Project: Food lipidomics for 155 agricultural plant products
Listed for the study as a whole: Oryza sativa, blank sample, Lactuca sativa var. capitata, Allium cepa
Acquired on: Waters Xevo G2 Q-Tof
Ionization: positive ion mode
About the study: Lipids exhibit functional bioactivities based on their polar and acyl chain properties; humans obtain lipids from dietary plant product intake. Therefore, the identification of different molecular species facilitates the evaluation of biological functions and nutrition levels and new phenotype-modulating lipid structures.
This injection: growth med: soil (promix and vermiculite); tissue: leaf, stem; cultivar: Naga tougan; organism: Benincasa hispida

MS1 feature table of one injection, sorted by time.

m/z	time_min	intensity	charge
301.2216	10.07	3.6e2	-
190.9575	10.08	1.2e3	-
810.8231	10.08	7.3e2	-
714.5017	10.08	4.7e2	-
805.8159	10.08	3.6e2	-
1020.8759	10.08	3.5e2	-
149.0214	10.09	8.2e2	-
427.3815	10.09	4.4e2	-
888.8551	10.09	3.3e2	-
958.8827	10.09	8.8e2	-
690.5082	10.09	5.6e2	-
873.5790	10.09	3.6e2	-
851.8208	10.09	3.5e2	-
851.8649	10.10	6.2e2	-
151.1207	10.10	7.2e2	-
1427.9431	10.10	3.4e2	-
872.5764	10.11	8.2e2	-
111.0881	10.11	6.2e2	-
301.2104	10.11	3.6e2	-
960.8905	10.11	3.4e2	-
155.1053	10.11	3.2e2	-
714.4884	10.11	7.7e2	-
712.5051	10.11	6.1e2	1
151.1252	10.11	3.9e2	-
791.7783	10.11	1.6e3	-
139.1253	10.11	5.7e2	-
156.1362	10.11	3.6e2	-
887.8302	10.11	3.2e2	-
147.9318	10.12	1.1e3	-
171.1534	10.12	6.1e2	-
985.9178	10.12	5.4e2	-
892.5170	10.12	4.2e2	-
170.1255	10.12	1.1e3	-
301.2292	10.12	4.6e2	-
780.5700	10.12	4.5e2	-
1026.9321	10.12	4.3e2	-
537.4370	10.12	4.0e2	-
958.8887	10.13	6.8e2	-
792.8075	10.13	5.7e2	-
139.1205	10.13	3.7e2	-
